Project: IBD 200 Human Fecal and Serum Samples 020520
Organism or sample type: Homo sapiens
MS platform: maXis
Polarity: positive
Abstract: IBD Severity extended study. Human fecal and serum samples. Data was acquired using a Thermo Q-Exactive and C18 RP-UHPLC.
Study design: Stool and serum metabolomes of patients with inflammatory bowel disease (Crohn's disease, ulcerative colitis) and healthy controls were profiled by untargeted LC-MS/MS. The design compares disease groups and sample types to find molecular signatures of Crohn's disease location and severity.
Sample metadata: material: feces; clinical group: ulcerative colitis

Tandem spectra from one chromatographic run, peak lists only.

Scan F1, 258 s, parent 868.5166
• 866.491   246
• 868.509   999

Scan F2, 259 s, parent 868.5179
• 868.335   9
• 868.506   999

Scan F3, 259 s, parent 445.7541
• 80.949   517
• 291.191   624
• 323.039   508
• 392.961   526
• 398.343   999
• 399.352   526
• 444.235   508

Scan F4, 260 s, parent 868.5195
• 137.058   999
• 415.227   952

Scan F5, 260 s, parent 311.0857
• 65.039   52
• 92.050   518
• 93.055   33
• 108.045   816
• 109.044   39
• 120.056   59
• 124.050   34
• 125.059   62
• 126.070   36
• 127.052   58
• 141.053   92
• 154.061   114
• 155.066   38
• 156.011   264
• 156.077   999
• 157.081   78
• 172.074   30
• 173.059   114
• 218.023   89
• 230.081   31
• 245.108   61

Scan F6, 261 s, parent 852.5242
• 237.111   999
• 477.152   548

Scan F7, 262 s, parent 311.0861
• 65.039   66
• 80.050   57
• 92.050   541
• 93.056   51
• 108.045   684
• 124.052   37
• 125.059   46
• 139.039   35
• 141.054   106
• 154.062   148
• 155.068   98
• 156.011   193
• 156.077   999
• 157.079   62
• 173.060   99
• 218.022   64
• 230.077   51
• 245.107   33

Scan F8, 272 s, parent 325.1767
• 76.929   49
• 91.054   61
• 109.046   999
• 110.048   48
• 116.050   193
• 130.066   43
• 131.087   57
• 133.047   56
• 143.068   43
• 156.080   51
• 159.062   53
• 166.065   269
• 203.080   48
• 220.073   52
• 221.063   77
• 222.070   71
• 223.069   43
• 227.074   161
• 234.071   307
• 236.087   100
• 242.098   104
• 246.074   95
• 247.079   314
• 248.082   96
• 250.105   81
• 262.103   371

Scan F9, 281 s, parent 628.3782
• 73.029   42
• 80.053   41
• 89.060   106
• 133.085   50
• 158.084   109
• 198.114   54
• 209.134   50
• 213.163   60
• 227.142   63
• 241.194   33
• 252.159   33
• 302.179   31
• 304.186   35
• 319.242   178
• 320.247   46
• 337.254   428
• 338.257   130
• 412.286   999
• 413.287   282
• 414.300   97
• 430.296   240
• 431.299   80
• 448.307   70
• 466.318   40
• 625.037   45

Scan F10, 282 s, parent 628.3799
• 80.054   52
• 87.047   47
• 89.060   86
• 102.069   71
• 124.081   59
• 133.085   151
• 134.090   48
• 137.091   46
• 144.077   106
• 158.081   61
• 159.117   48
• 176.099   41
• 177.113   124
• 211.146   44
• 221.143   55
• 227.141   108
• 227.177   52
• 228.183   43
• 229.157   64
• 233.064   40
• 241.162   48
• 243.124   43
• 255.177   48
• 278.172   41
• 319.241   229
• 320.245   72
• 337.252   353
• 338.256   98
• 355.261   46
• 412.287   999
• 413.286   447
• 414.292   46
• 430.291   196
• 431.300   109
• 448.311   39
• 625.036   59

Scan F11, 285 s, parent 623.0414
• 89.059   47
• 133.087   58
• 331.957   73
• 351.960   80
• 353.956   59
• 393.970   209
• 413.977   115
• 415.973   118
• 455.988   177
• 475.995   166
• 477.989   290
• 478.983   53
• 540.006   999
• 541.008   110
• 558.017   258

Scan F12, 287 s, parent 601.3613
• 67.017   57
• 73.030   96
• 73.066   50
• 80.056   67
• 87.044   133
• 89.060   449
• 90.065   77
• 102.068   237
• 113.059   50
• 124.081   343
• 133.086   999
• 144.077   350
• 146.093   285
• 149.086   68
• 155.098   115
• 166.089   185
• 168.109   59
• 177.113   570
• 178.118   82
• 188.103   263
• 190.127   46
• 199.129   126
• 210.114   103
• 219.109   67
• 221.136   208
• 232.129   65
• 254.142   163
• 276.155   60
• 305.154   54
• 309.194   59
• 472.263   61
• 481.255   53
• 599.289   61

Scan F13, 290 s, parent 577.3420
• 73.029   190
• 73.068   64
• 80.055   146
• 87.044   198
• 89.061   761
• 102.068   592
• 113.058   51
• 117.092   46
• 124.080   476
• 131.068   35
• 133.087   999
• 134.088   85
• 137.065   42
• 144.077   251
• 146.093   312
• 155.098   207
• 165.084   35
• 166.090   309
• 168.108   119
• 175.090   39
• 177.112   479
• 188.104   160
• 199.126   142
• 210.116   118
• 221.138   209
• 232.128   64
• 254.145   61
• 265.162   64
• 276.156   32
• 298.164   38
• 309.182   33
• 349.187   36
• 371.224   38
• 375.200   51
• 393.211   33
• 569.315   53

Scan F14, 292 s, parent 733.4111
• 80.055   31
• 89.060   141
• 102.068   74
• 124.081   71
• 133.086   169
• 144.077   70
• 145.050   33
• 146.094   97
• 163.060   81
• 166.090   48
• 168.107   32
• 177.113   103
• 188.104   47
• 355.264   999
• 356.266   210
• 357.271   35
• 373.275   626
• 374.274   165
• 391.287   33

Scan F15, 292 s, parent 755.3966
• 73.031   191
• 73.068   120
• 80.054   289
• 89.032   149
• 89.060   670
• 102.068   703
• 115.075   164
• 124.081   289
• 133.087   999
• 134.091   186
• 146.092   545
• 155.098   160
• 166.091   236
• 177.109   237
• 178.113   114
• 188.104   153
• 190.120   167
• 210.114   210
• 221.142   193
• 254.142   217
• 309.186   127
• 355.270   112
• 373.299   105
• 374.279   110

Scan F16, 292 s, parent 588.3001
• 73.029   241
• 87.044   128
• 89.060   457
• 102.066   218
• 117.091   77
• 124.081   236
• 133.086   552
• 144.075   145
• 146.098   159
• 166.091   223
• 174.070   63
• 177.113   239
• 210.115   72
• 221.138   90
• 233.066   118
• 258.184   58
• 333.188   127
• 343.167   78
• 346.191   171
• 348.208   166
• 390.181   120
• 392.196   102
• 393.207   97
• 405.204   79
• 406.210   186
• 419.219   74
• 421.232   255
• 422.242   110
• 451.193   87
• 462.202   96
• 464.218   924
• 465.226   999
• 466.232   232
• 558.015   159
• 586.060   55
• 588.303   63

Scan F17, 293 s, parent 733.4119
• 87.044   61
• 89.060   93
• 102.068   100
• 124.081   67
• 133.085   104
• 145.049   35
• 159.101   35
• 163.062   63
• 177.111   45
• 337.252   59
• 355.264   999
• 356.268   277
• 357.271   33
• 373.275   486
• 374.277   178
• 391.285   30

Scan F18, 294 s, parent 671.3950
• 73.029   122
• 80.054   122
• 87.046   114
• 89.060   590
• 102.067   330
• 111.071   102
• 117.091   136
• 124.080   308
• 131.072   92
• 133.086   826
• 144.077   244
• 146.095   273
• 155.098   277
• 166.090   403
• 168.105   105
• 177.113   999
• 179.102   86
• 188.103   284
• 190.123   92
• 199.127   117
• 209.108   84
• 219.121   86
• 221.138   333
• 232.130   243
• 235.792   193
• 254.142   168
• 265.163   150
• 279.817   71
• 298.170   102
• 331.176   77
• 349.184   117
• 353.213   103
• 425.227   82
• 437.239   78
• 441.241   74
• 525.292   92

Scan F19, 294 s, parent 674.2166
• 73.030   151
• 80.055   107
• 87.045   57
• 89.061   742
• 102.069   300
• 117.092   184
• 124.081   552
• 125.082   94
• 131.080   89
• 133.086   999
• 144.077   461
• 146.095   381
• 155.099   178
• 159.100   77
• 166.088   263
• 168.107   236
• 175.090   77
• 177.114   504
• 181.081   72
• 188.105   242
• 190.117   77
• 192.105   68
• 199.122   109
• 207.784   102
• 210.119   164
• 221.139   303
• 222.139   70
• 232.131   200
• 235.790   130
• 311.136   60
• 317.184   77
• 375.191   93
• 387.165   103
• 419.224   63
• 569.324   91
• 604.328   76

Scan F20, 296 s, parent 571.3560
• 80.056   68
• 89.058   89
• 102.067   47
• 119.084   45
• 133.087   77
• 145.102   42
• 159.119   33
• 161.133   51
• 215.180   38
• 245.153   69
• 247.168   35
• 261.186   44
• 295.211   31
• 309.253   33
• 337.253   35
• 355.264   999
• 356.266   331
• 357.267   43
• 373.274   180
• 374.278   74

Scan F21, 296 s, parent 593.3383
• 73.031   42
• 80.055   58
• 89.061   160
• 102.068   163
• 124.081   112
• 131.071   54
• 133.087   263
• 166.094   45
• 168.105   51
• 177.114   62
• 233.077   38
• 448.895   42
• 593.330   999

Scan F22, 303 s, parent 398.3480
• 98.097   39
• 109.102   17
• 121.102   14
• 123.042   23
• 147.115   17
• 164.146   19
• 166.159   13
• 173.131   16
• 280.243   12
• 341.237   13
• 396.325   130
• 398.342   999

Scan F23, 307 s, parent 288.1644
• 69.069   35
• 79.055   44
• 86.095   41
• 115.055   573
• 116.061   139
• 117.073   36
• 120.996   33
• 122.038   133
• 131.048   66
• 132.057   212
• 137.060   543
• 138.066   34
• 143.049   337
• 144.058   77
• 146.036   59
• 147.080   47
• 152.107   85
• 160.051   320
• 161.058   237
• 171.045   290
• 172.048   60
• 175.077   174
• 176.081   41
• 188.047   281
• 189.050   45
• 203.071   999
• 204.077   163
• 288.160   51

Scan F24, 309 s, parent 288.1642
• 91.054   46
• 94.040   49
• 97.067   33
• 112.076   68
• 115.054   916
• 116.062   108
• 117.072   54
• 119.087   36
• 122.038   72
• 131.048   104
• 132.058   138
• 133.066   37
• 137.060   694
• 138.063   60
• 143.050   403
• 144.055   82
• 146.039   41
• 147.081   68
• 151.047   39
• 151.098   57
• 157.101   45
• 160.054   310
• 161.060   200
• 171.044   261
• 172.053   52
• 175.076   144
• 188.047   262
• 189.054   47
• 195.021   42
• 203.071   999
• 204.073   113

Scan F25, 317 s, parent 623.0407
• 269.938   47
• 331.954   80
• 333.952   37
• 351.963   45
• 393.970   155
• 413.977   120
• 415.976   87
• 455.989   161
• 457.988   68
• 475.992   146
• 477.990   261
• 540.007   818
• 541.009   100
• 558.017   239
• 623.032   999

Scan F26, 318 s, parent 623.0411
• 274.934   50
• 331.956   84
• 333.950   56
• 351.960   63
• 393.970   190
• 413.977   98
• 415.972   133
• 455.988   169
• 457.986   82
• 475.992   212
• 477.991   419
• 540.006   999
• 541.007   122
• 558.018   340
• 559.021   57

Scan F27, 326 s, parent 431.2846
• 95.086   143
• 140.069   103
• 251.093   79
• 355.264   114
• 356.269   87
• 357.203   79
• 412.222   113
• 429.261   999

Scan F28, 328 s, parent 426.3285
• 93.072   67
• 105.073   58
• 107.088   45
• 109.100   81
• 121.104   45
• 135.119   45
• 145.102   67
• 147.118   50
• 148.122   44
• 151.074   44
• 159.118   53
• 161.133   62
• 173.135   55
• 187.151   86
• 195.142   62
• 211.143   44
• 213.166   152
• 214.166   81
• 225.169   45
• 227.180   73
• 241.198   73
• 247.168   67
• 254.202   66
• 255.204   43
• 259.171   43
• 262.191   49
• 273.187   60
• 293.226   47
• 299.202   61
• 355.263   999
• 356.266   263
• 357.269   47
• 371.259   43
• 373.258   49
• 393.217   55
• 411.221   47

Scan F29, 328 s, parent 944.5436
• 85.027   49
• 141.017   66
• 147.065   39
• 149.133   52
• 159.028   122
• 163.063   68
• 163.149   55
• 177.036   52
• 177.162   40
• 189.160   45
• 203.179   96
• 205.159   65
• 217.196   117
• 221.188   60
• 229.201   39
• 233.186   48
• 235.208   39
• 273.097   45
• 305.085   57
• 383.328   66
• 384.328   39
• 405.354   203
• 406.354   46
• 423.363   999
• 424.366   308
• 425.362   66
• 441.373   970
• 442.378   409
• 443.385   58
• 581.391   62
• 599.339   40
• 599.392   278
• 605.435   49
• 617.400   84
• 635.406   45
• 797.465   62

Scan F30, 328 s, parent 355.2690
• 79.055   274
• 81.071   281
• 91.054   328
• 93.071   414
• 95.086   374
• 105.071   728
• 107.087   835
• 109.101   174
• 117.069   135
• 119.086   838
• 123.081   145
• 131.086   385
• 133.102   589
• 135.118   247
• 143.086   190
• 145.101   999
• 147.117   460
• 157.102   332
• 159.117   582
• 161.132   282
• 169.102   209
• 171.116   298
• 173.131   322
• 183.117   328
• 185.132   365
• 187.147   273
• 191.108   175
• 197.133   178
• 199.149   339
• 209.130   183
• 211.146   304
• 213.164   376
• 227.179   232
• 239.182   356
• 245.157   133
• 254.204   227

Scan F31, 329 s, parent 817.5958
• 309.131   49
• 337.253   60
• 355.264   999
• 356.268   269
• 373.274   704
• 374.275   359
• 489.231   47
• 784.999   50
• 815.539   52

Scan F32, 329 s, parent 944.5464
• 129.057   85
• 141.019   54
• 177.039   101
• 193.161   59
• 203.180   62
• 205.159   72
• 233.193   76
• 287.075   56
• 383.342   57
• 405.354   144
• 423.365   485
• 424.368   209
• 425.369   93
• 441.373   999
• 442.376   278
• 599.380   131
• 600.387   51
• 601.408   62
• 605.430   47
• 635.423   50

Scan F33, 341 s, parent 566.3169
• 530.291   216
• 548.299   999
• 549.304   564

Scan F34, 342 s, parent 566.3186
• 490.308   24
• 530.298   40
• 548.299   169
• 549.303   60
• 566.311   999

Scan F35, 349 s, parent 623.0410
• 125.993   44
• 289.944   76
• 331.952   71
• 351.962   80
• 353.957   42
• 373.967   50
• 393.972   193
• 413.977   100
• 415.974   111
• 455.988   163
• 457.982   70
• 475.992   175
• 477.990   388
• 540.006   999
• 541.012   107
• 558.017   356

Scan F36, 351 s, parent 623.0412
• 125.991   44
• 289.943   68
• 331.956   79
• 351.963   48
• 353.958   49
• 393.972   197
• 413.981   98
• 415.974   124
• 455.987   151
• 457.983   62
• 475.998   205
• 477.992   390
• 478.983   42
• 540.006   999
• 541.011   118
• 558.019   297

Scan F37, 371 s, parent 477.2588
• 119.085   59
• 137.059   57
• 277.137   53
• 357.273   52
• 395.221   279
• 396.222   63
• 413.232   345
• 414.236   248
• 431.245   999
• 432.251   209
• 449.256   814
• 450.257   268
• 451.260   84
• 467.275   48

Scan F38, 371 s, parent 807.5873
• 415.282   999
• 416.287   302
• 417.284   40
• 433.294   115
• 434.295   33

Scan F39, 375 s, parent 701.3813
• 188.102   471
• 190.923   504
• 209.079   661
• 339.144   471
• 539.311   999
• 617.140   512

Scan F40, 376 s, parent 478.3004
• 293.135   36
• 306.279   999
• 307.283   408
• 308.288   33
• 413.232   55
• 431.248   77
• 449.262   127
